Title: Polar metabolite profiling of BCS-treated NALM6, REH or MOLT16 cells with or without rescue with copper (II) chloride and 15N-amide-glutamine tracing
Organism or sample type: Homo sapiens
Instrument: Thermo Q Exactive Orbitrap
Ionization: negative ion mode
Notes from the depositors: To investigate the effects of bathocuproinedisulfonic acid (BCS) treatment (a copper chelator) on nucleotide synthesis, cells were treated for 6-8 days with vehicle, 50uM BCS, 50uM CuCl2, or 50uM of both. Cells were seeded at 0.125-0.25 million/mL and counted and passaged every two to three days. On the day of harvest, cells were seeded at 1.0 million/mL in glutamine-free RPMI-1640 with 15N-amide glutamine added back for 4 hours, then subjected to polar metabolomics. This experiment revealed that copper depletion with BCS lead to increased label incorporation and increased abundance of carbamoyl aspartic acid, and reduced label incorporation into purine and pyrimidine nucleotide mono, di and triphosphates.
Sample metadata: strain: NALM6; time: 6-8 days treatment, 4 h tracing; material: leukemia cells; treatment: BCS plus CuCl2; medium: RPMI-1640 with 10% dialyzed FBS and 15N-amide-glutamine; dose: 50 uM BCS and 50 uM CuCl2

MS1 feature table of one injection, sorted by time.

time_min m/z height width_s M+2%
7.77 293.176 5.4e5 27 -
7.77 242.177 5.3e5 28 -
7.77 233.982 4.5e5 3 -
7.77 416.948 4.4e5 3 -
7.77 587.996 4.3e5 5 -
7.77 395.171 3.5e5 4 -
7.77 156.014 3.5e5 49 -
7.77 131.037 3.3e5 6 -
7.77 242.982 3.2e5 4 -
7.77 199.171 2.8e5 49 -
7.77 394.753 2.7e5 7 -
7.77 398.967 2.6e5 3 -
7.77 153.993 2.6e5 9 -
7.77 474.087 2.4e5 24 -
7.77 225.041 2.4e5 11 -
7.77 108.005 2.2e5 6 -
7.77 277.944 1.9e5 3 -
7.77 428.933 1.8e5 6 -
7.77 123.058 1.8e5 21 -
7.77 289.038 1.7e5 5 -
7.77 322.059 1.7e5 22 -
7.77 593.118 1.6e5 14 -
7.79 257.031 2.1e6 12 -
7.79 131.019 9.0e5 10 -
7.79 419.066 3.7e5 13 -
7.79 294.083 3.5e5 21 -
7.79 166.016 1.7e5 38 -
7.79 399.061 1.5e5 21 -
7.81 323.062 3.2e6 22 -
7.81 162.042 1.9e6 46 -
7.81 99.009 1.4e6 25 -
7.81 192.052 8.4e5 19 -
7.81 141.021 7.1e5 35 -
7.81 405.048 5.1e5 22 -
7.81 425.058 3.6e5 12 -
7.81 183.031 3.1e5 40 -
7.81 185.988 3.1e5 49 -
7.81 575.107 2.7e5 13 -
7.81 96.978 2.1e5 54 -
7.81 449.058 1.9e5 13 -
7.81 375.058 1.7e5 12 -
7.81 127.042 1.5e5 7 -
7.83 243.052 8.5e5 25 -
7.84 408.047 3.5e5 24 -
7.84 229.036 2.8e5 14 -
7.84 190.028 1.7e5 7 -
7.84 139.024 1.6e5 24 -
7.84 506.068 1.5e5 16 -
7.86 324.066 3.7e5 24 -
7.86 286.057 2.2e5 15 -
7.86 259.046 9.9e5 25 -
7.86 118.016 9.4e5 40 -
7.86 117.021 8.4e5 47 -
7.86 112.990 4.9e5 9 -
7.86 409.026 2.4e5 16 -
7.86 486.111 2.0e5 12 -
7.86 372.971 1.9e5 21 -
7.88 406.044 1.7e6 22 -
7.88 409.044 1.2e6 22 -
7.88 291.009 2.6e5 20 -
7.89 505.065 6.4e5 15 -
7.89 304.049 5.4e5 21 -
7.89 294.994 4.6e5 21 -
7.89 389.054 4.6e5 19 -
7.89 128.001 4.5e5 34 -
7.89 381.032 4.3e5 13 -
7.89 189.005 4.2e5 31 -
7.89 217.036 3.7e5 24 -
7.89 422.004 3.5e5 22 -
7.89 100.041 3.3e5 47 -
7.89 523.076 3.2e5 18 -
7.89 391.053 2.2e5 18 -
7.89 485.127 1.9e5 17 -
7.89 157.016 1.7e5 15 -
7.91 87.009 1.6e6 18 -
7.91 98.025 3.2e5 46 -
7.94 382.063 1.3e6 9 -
7.94 381.079 8.8e5 12 8
7.94 401.057 5.6e5 9 -
7.94 262.057 5.6e5 18 -
7.94 616.086 3.4e5 17 -
7.94 404.045 3.1e5 26 -
7.94 132.032 2.8e5 38 -
7.94 377.073 2.8e5 16 -
7.94 403.033 2.6e5 15 -
7.94 190.028 2.2e5 16 -
7.94 170.011 2.0e5 26 -
7.94 460.092 1.7e5 21 -
7.94 294.010 1.6e5 18 -
7.94 423.071 1.6e5 15 -
7.94 373.022 1.5e5 22 -
7.94 293.998 1.5e5 9 -
7.96 403.061 1.9e6 21 23
7.96 390.049 1.8e6 18 -
7.96 209.031 1.5e6 40 -
7.96 133.016 1.4e6 7 -
7.96 201.042 1.0e6 44 -
7.96 408.060 6.9e5 17 -
7.96 234.063 6.5e5 18 -
7.96 364.053 5.7e5 21 -
7.96 424.055 3.7e5 16 -
7.96 504.083 3.2e5 15 -
7.96 325.998 3.2e5 14 -
7.96 202.037 2.3e5 26 -
7.96 164.058 2.2e5 19 -
7.96 419.035 1.8e5 22 -
7.96 251.998 1.7e5 13 -
7.96 400.073 1.7e5 17 -
7.96 421.043 1.7e5 15 -
7.96 379.080 1.6e5 10 -
7.96 203.021 1.5e5 19 -
7.98 331.048 7.6e5 22 -
7.98 305.052 5.9e5 29 -
7.98 357.095 2.8e5 15 -
7.98 364.070 2.8e5 12 -
7.98 249.043 2.4e5 13 -
7.98 347.043 1.5e5 28 -
7.99 255.234 1.2e6 57 -
7.99 229.987 1.1e6 3 -
7.99 151.998 6.8e5 27 -
7.99 172.027 6.6e5 41 -
7.99 218.031 5.9e5 35 -
7.99 303.036 5.3e5 19 -
7.99 283.265 5.3e5 54 -
7.99 172.959 3.9e5 6 -
7.99 427.054 2.4e5 15 -
7.99 328.069 2.0e5 11 -
7.99 407.063 2.0e5 29 -
7.99 217.017 1.8e5 24 -
7.99 260.981 1.7e5 5 -
7.99 231.990 1.7e5 7 -
7.99 330.052 1.5e5 16 -
8.01 86.025 6.3e5 32 -
8.01 159.031 5.0e5 28 -
8.01 336.074 4.6e5 7 -
8.01 112.990 3.9e5 10 -
8.01 221.031 1.9e5 17 -
8.01 83.025 1.5e5 26 -
8.03 334.058 3.3e5 10 -
8.03 399.090 1.9e5 15 -
8.04 378.049 2.4e6 9 32
8.04 277.038 2.1e6 10 -
8.04 362.054 1.9e6 10 -
8.04 87.009 1.6e6 7 -
8.04 433.080 1.1e6 10 -
8.04 477.070 9.3e5 11 -
8.04 346.078 7.5e5 18 -
8.04 375.038 5.7e5 10 -
8.04 361.058 5.6e5 9 -
8.04 276.041 5.2e5 10 -
8.04 432.083 3.1e5 10 -
8.04 232.047 2.9e5 18 -
8.04 165.021 2.9e5 57 -
8.04 185.113 2.2e5 47 -
8.04 495.081 2.2e5 10 -
8.04 351.038 2.0e5 9 -
8.04 345.028 2.0e5 10 -
8.04 476.072 2.0e5 12 -
8.04 287.052 1.8e5 9 -
8.06 381.049 2.9e6 11 -
8.06 318.064 1.7e5 11 -
8.06 374.042 1.6e5 9 -
8.06 362.042 2.3e6 11 -
8.06 380.065 7.8e5 12 -
8.06 393.049 3.5e5 10 -
8.06 204.052 3.1e5 21 -
8.06 366.971 2.2e5 54 -
8.06 379.068 2.1e5 15 -
8.06 332.044 1.7e5 13 -
8.08 333.028 2.0e5 15 -
8.08 379.033 1.8e5 16 -
8.08 327.048 1.6e5 9 -
8.08 376.050 7.7e5 25 -
8.08 377.053 6.8e5 10 -
8.08 71.014 5.9e5 10 -
8.08 222.063 3.9e5 10 -
8.08 808.120 3.8e5 13 -
8.08 254.699 2.0e5 9 -
8.08 397.008 2.0e5 13 -
8.08 164.040 1.9e5 9 -
8.08 190.046 1.8e5 6 -
8.08 255.363 1.6e5 3 -
8.08 81.046 1.6e5 49 -
8.11 133.016 2.7e6 9 -
8.11 212.076 1.0e6 63 -
8.11 163.018 5.9e5 13 -
8.11 91.022 3.9e5 31 -
8.11 266.999 3.1e5 13 -
8.11 230.068 2.9e5 30 -
8.11 370.063 2.8e5 22 -
8.11 219.176 2.4e5 49 -
8.13 403.556 5.2e5 11 -
8.13 163.032 4.2e5 7 -
8.13 229.959 4.1e5 15 -
8.16 99.009 1.1e6 7 -
8.16 163.080 5.9e5 12 -
8.16 393.079 5.3e5 10 -
8.16 76.970 4.2e5 53 -
8.16 402.992 3.7e5 12 -
8.16 155.001 3.2e5 22 -
8.16 203.057 2.3e5 12 -
8.16 401.065 1.7e5 7 -
8.16 116.037 1.5e5 27 -
8.16 292.057 1.5e5 9 -
8.18 373.070 2.0e6 9 -
8.18 372.073 5.2e5 8 -
8.18 246.062 5.6e5 12 -
8.18 166.055 4.6e5 50 -
8.18 377.035 3.4e5 18 -
8.18 387.066 2.0e5 11 -
8.18 183.042 1.8e5 7 -
8.18 353.090 1.6e5 9 -
8.18 134.019 1.6e5 13 -
8.20 367.069 7.9e5 10 -
8.20 315.034 2.2e5 12 -
8.21 365.084 2.4e6 11 -
8.21 168.014 6.9e5 56 -
8.21 157.063 4.5e5 9 -
8.21 349.015 3.8e5 13 -
8.21 366.997 3.0e5 25 -
8.21 110.026 3.0e5 49 -
8.21 121.042 2.8e5 9 -
8.21 171.140 2.7e5 46 -
8.21 163.016 2.5e5 15 -
8.21 392.095 2.4e5 11 -
8.21 73.029 2.2e5 16 -
8.21 411.090 2.1e5 7 -
8.21 404.554 2.1e5 12 -
8.21 262.018 1.9e5 11 -
8.21 227.203 1.6e5 38 -
8.21 535.053 1.6e5 6 -
8.23 335.022 5.2e5 8 -
8.23 258.023 3.9e5 8 -
8.23 366.073 1.8e5 9 -
8.23 165.030 2.9e6 18 -
8.23 195.052 1.9e6 16 -
8.23 369.013 1.5e6 10 -
8.23 163.019 1.4e6 9 -
8.23 80.965 6.4e5 56 -
8.23 163.036 6.3e5 4 -
8.23 181.073 5.8e5 16 -
8.23 446.991 5.7e5 12 -
8.23 219.052 4.8e5 10 -
8.23 375.086 3.0e5 7 -
8.23 515.035 2.3e5 12 -
8.23 305.024 2.2e5 13 -
8.23 116.985 1.8e5 10 -
8.23 405.085 1.7e5 5 -
8.23 168.985 1.7e5 9 -
8.23 129.057 1.6e5 13 -
8.25 345.075 5.2e5 9 -
8.25 338.078 4.7e5 10 -
8.25 353.009 4.2e5 8 -
8.25 366.087 3.7e5 11 -
8.26 355.052 2.0e6 25 -
8.26 339.074 2.0e6 10 -
8.26 350.043 3.0e5 16 -
8.26 394.009 2.2e5 12 -
8.26 246.047 1.6e5 10 -
8.28 117.021 2.3e6 10 -
8.28 291.053 1.6e6 15 -
8.28 262.061 1.5e6 4 -
8.28 247.027 1.4e6 3 -
8.28 293.068 9.6e5 3 -
8.28 153.032 9.1e5 6 -
8.28 203.037 6.9e5 6 -
8.28 231.032 6.7e5 6 -
8.28 86.025 5.2e5 10 -
8.28 275.021 5.1e5 4 -
8.28 247.063 4.3e5 4 -
8.28 290.057 3.6e5 15 -
8.28 141.020 3.2e5 7 -
8.28 85.010 2.8e5 13 -
8.28 72.993 2.2e5 31 -
8.28 351.002 2.0e5 6 -
8.30 245.044 2.4e6 10 -
8.30 349.039 2.0e6 7 -
8.30 329.073 1.6e6 8 -
8.30 418.996 4.2e5 7 -
8.30 101.005 4.0e5 7 -
8.30 106.997 3.8e5 12 -
8.30 487.040 3.7e5 10 -
8.30 112.989 2.9e5 6 -
8.30 485.030 2.2e5 6 -
8.30 289.057 1.6e5 6 -
8.30 250.985 1.5e5 12 -
8.32 322.994 5.0e5 10 -
8.32 351.055 4.3e5 10 -
8.33 341.018 2.0e6 8 -
8.33 313.024 1.3e6 8 -
8.33 321.045 1.1e6 12 -
8.33 316.991 1.0e6 9 13
8.33 291.084 7.2e5 9 -
8.33 211.002 6.9e5 13 -
8.33 354.068 4.0e5 14 -
8.33 459.045 3.6e5 7 -
8.33 157.013 3.6e5 6 -
8.33 373.062 3.5e5 4 -
8.33 371.029 3.2e5 10 -
8.33 356.056 2.8e5 11 -
8.33 365.013 2.7e5 13 -
8.33 275.003 1.9e5 6 -
8.33 258.062 1.6e5 4 -
8.35 365.993 2.0e6 23 -
8.35 293.050 4.5e5 8 -
8.35 295.013 3.6e5 4 -
8.35 95.980 3.4e5 53 -
8.35 249.043 2.6e5 18 -
8.35 343.034 2.2e5 9 -
8.35 192.989 2.1e5 6 -
8.35 291.975 1.7e5 4 -
8.35 335.064 1.6e5 10 -
8.37 357.068 1.8e5 6 -
8.38 88.041 2.1e6 26 -
8.38 87.009 1.8e6 4 -
8.38 160.993 1.1e6 15 -
8.38 271.067 9.1e5 7 -
8.38 218.031 4.1e5 6 -
8.38 279.037 4.0e5 8 -
8.38 189.042 3.8e5 18 -
8.38 148.035 3.1e5 56 -
8.38 185.970 3.0e5 13 -
8.38 391.001 2.8e5 9 -
8.38 177.042 2.6e5 10 -
8.38 352.070 2.5e5 8 -
8.38 72.993 2.5e5 6 -
8.38 342.980 2.4e5 8 -
8.38 239.004 2.3e5 8 -
8.38 382.064 2.2e5 9 -
8.38 220.984 2.0e5 5 -
8.38 279.178 1.9e5 8 -
8.40 115.005 2.0e6 6 -
8.40 226.013 6.2e5 5 -
8.40 664.119 4.8e5 9 -
8.40 263.041 4.7e5 12 -
8.40 341.975 3.9e5 12 -
8.40 380.986 3.4e5 13 -
8.40 161.028 2.8e5 6 -
8.40 326.073 2.4e5 7 -
8.40 185.010 2.3e5 7 -
8.40 352.057 2.1e5 20 -
8.40 325.059 1.8e5 15 -
8.40 215.068 1.8e5 6 -
8.43 197.809 3.2e5 4 -
8.45 353.054 7.5e5 23 -
8.45 286.057 4.7e5 8 -
8.45 311.062 3.9e5 9 -
8.45 228.001 2.8e5 6 -
8.45 343.052 2.6e5 7 -
8.45 394.992 1.9e5 110 -
8.45 249.062 1.8e5 4 -
8.45 290.069 1.8e5 4 -
8.45 247.995 1.7e5 7 -
8.47 262.057 7.2e5 11 -
8.47 350.054 3.7e5 14 -
8.47 145.061 1.6e6 7 -
8.47 174.042 8.7e5 26 -
8.47 348.057 6.0e5 9 -
8.47 162.042 5.1e5 45 -
8.47 331.029 3.3e5 10 -
8.47 449.075 2.8e5 22 -
8.47 349.058 2.5e5 10 -
8.47 244.023 2.4e5 6 -
8.47 219.052 2.3e5 9 -
8.47 273.062 2.0e5 4 -
8.47 404.045 1.8e5 16 -
8.47 333.063 1.7e5 10 -
8.47 318.064 1.6e5 4 -
8.47 285.049 1.6e5 9 -
8.47 262.064 1.6e5 8 -
8.47 261.073 1.5e5 4 -
8.47 379.088 1.5e5 4 -
8.47 427.053 1.5e5 7 -
8.50 288.041 1.4e6 7 -
8.50 336.058 1.3e6 11 -
8.50 206.031 1.3e6 45 -
8.50 249.026 9.3e5 12 -
8.50 362.054 8.2e5 7 -
8.50 334.059 7.8e5 8 -
8.50 218.031 7.6e5 44 -
8.50 358.040 7.0e5 8 -
8.50 102.020 4.1e5 7 -
8.50 378.049 3.7e5 13 -
8.50 189.022 3.3e5 10 -
8.50 302.052 3.3e5 26 -
8.50 407.064 2.7e5 7 -
8.50 303.035 2.5e5 9 -
8.50 403.061 2.4e5 13 -
8.50 292.068 2.3e5 10 -
8.50 361.058 2.3e5 8 -
8.50 383.065 2.2e5 11 -
8.50 379.068 2.2e5 10 -
8.50 259.057 2.1e5 10 -
8.50 357.058 2.1e5 13 -
8.50 405.068 2.0e5 23 -
8.50 380.052 1.9e5 10 -
8.50 382.052 1.8e5 7 -
8.50 245.078 1.7e5 4 -
8.50 372.038 1.6e5 4 -
8.50 310.999 1.6e5 7 -
